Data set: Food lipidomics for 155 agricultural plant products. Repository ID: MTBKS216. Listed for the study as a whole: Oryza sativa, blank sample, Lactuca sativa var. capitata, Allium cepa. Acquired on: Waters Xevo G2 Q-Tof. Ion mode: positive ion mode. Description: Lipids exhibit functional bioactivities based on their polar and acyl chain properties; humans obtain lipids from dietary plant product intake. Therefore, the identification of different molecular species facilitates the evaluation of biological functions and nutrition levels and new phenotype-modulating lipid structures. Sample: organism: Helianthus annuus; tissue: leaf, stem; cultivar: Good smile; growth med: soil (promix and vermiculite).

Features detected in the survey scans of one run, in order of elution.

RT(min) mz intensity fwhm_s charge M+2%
10.51 719.4700 3.1e2 2 - -
10.51 710.4492 3.1e2 2 - -
10.52 824.8214 3.9e2 3 - -
10.52 886.8260 3.8e2 2 - -
10.52 139.1203 3.5e2 2 - -
10.53 392.2963 4.7e2 2 - -
10.53 183.1512 3.1e2 8 - -
10.55 169.1356 4.9e2 2 - -
10.55 695.4638 4.8e2 4 - -
10.55 536.4327 4.8e2 4 - -
10.55 167.0341 3.9e2 3 - -
10.55 241.2056 3.5e2 3 - -
10.55 575.5020 3.2e2 3 - -
10.55 895.5439 3.1e2 2 - -
10.56 392.2872 5.9e2 2 - -
10.56 207.1559 4.5e2 2 - -
10.56 409.3895 3.7e2 2 - -
10.57 759.5848 4.8e2 2 - -
10.57 716.5239 3.3e2 2 - -
10.58 1012.9247 5.2e2 6 1 -
10.58 114.0942 3.4e2 2 - -
10.58 713.4800 3.3e2 2 - -
10.58 692.5214 3.2e2 2 - -
10.58 690.4834 4.7e2 2 - -
10.58 712.4990 8.5e2 3 - -
10.58 169.1333 6.3e2 8 - -
10.59 714.5022 1.1e3 2 - -
10.59 758.5706 6.2e2 3 - -
10.59 691.5125 4.4e2 2 - -
10.59 149.0260 8.2e2 3 - -
10.59 279.1572 4.5e2 4 - -
10.59 1013.9147 3.8e2 1 - -
10.60 780.5437 5.4e2 2 - -
10.61 974.9082 3.7e2 2 - -
10.61 171.1496 4.3e2 7 - -
10.61 953.8825 3.3e2 2 - -
10.61 975.9128 8.0e2 2 - -
10.61 118.0848 3.8e2 5 - -
10.61 692.5385 3.2e2 2 - -
10.62 183.1511 4.8e2 2 - -
10.62 155.1154 3.4e2 2 - -
10.62 778.5332 4.4e2 1 - -
10.62 689.4758 3.6e2 1 - -
10.62 759.5748 3.5e2 4 - -
10.63 170.1282 1.0e3 6 - -
10.63 954.9067 5.3e2 2 - -
10.63 715.5137 5.0e2 3 - -
10.63 893.5420 4.3e2 4 - -
10.63 279.1530 3.2e2 2 - -
10.64 599.5158 3.7e2 2 - -
10.64 697.4711 5.9e2 1 - -
10.64 712.4615 5.3e2 2 - -
10.64 688.4870 4.8e2 4 - -
10.64 392.2899 4.7e2 6 1 -
10.64 719.4775 3.5e2 3 - -
10.65 129.1041 5.5e2 2 - -
10.65 673.4727 4.5e2 2 - -
10.65 409.3818 1.3e3 2 - -
10.65 690.4986 8.9e2 3 - -
10.65 695.4673 5.2e2 1 - -
10.65 199.1695 3.6e2 2 - -
10.65 114.0895 3.7e2 1 - -
10.65 936.8798 3.4e2 2 - -
10.66 712.4824 5.1e2 2 - -
10.66 139.1202 5.0e2 2 - -
10.66 873.5750 3.3e2 3 - -
10.66 207.1595 4.7e2 2 - -
10.66 974.9124 3.8e2 2 - -
10.66 691.5260 3.6e2 3 - -
10.67 188.9584 8.7e2 5 - -
10.67 758.5845 7.0e2 1 - -
10.67 1130.0922 4.7e2 3 - -
10.67 975.9012 3.5e2 2 - -
10.67 713.4983 3.1e2 3 - -
10.67 536.4400 7.1e2 5 - -
10.68 409.3864 9.9e2 3 - -
10.68 936.9015 6.5e2 2 - -
10.68 279.1551 6.3e2 2 - -
10.68 1129.1035 5.6e2 3 - -
10.68 149.0275 9.6e2 2 - -
10.68 190.9578 8.6e2 10 - -
10.68 1219.9282 3.4e2 1 - -
10.68 978.8500 3.3e2 3 - -
10.68 118.0870 3.4e2 4 - -
10.69 170.1221 3.7e2 2 - -
10.69 691.5101 7.3e2 3 - -
10.69 1217.9712 4.4e2 2 - -
10.69 962.9025 3.5e2 2 - -
10.70 1215.9341 1.1e3 3 1 -
10.70 149.0229 9.2e2 10 - -
10.70 409.3710 7.6e2 2 1 -
10.70 1218.9448 4.9e2 3 - -
10.70 1169.0850 3.4e2 4 - -
10.70 167.0377 3.4e2 2 - -
10.71 978.8747 5.7e2 4 - -
10.71 125.1073 4.6e2 2 - -
10.71 1218.9757 4.4e2 2 1 -
10.71 696.4725 3.6e2 6 - -
10.71 129.1015 3.3e2 2 - -
10.71 979.8637 6.1e2 2 - -
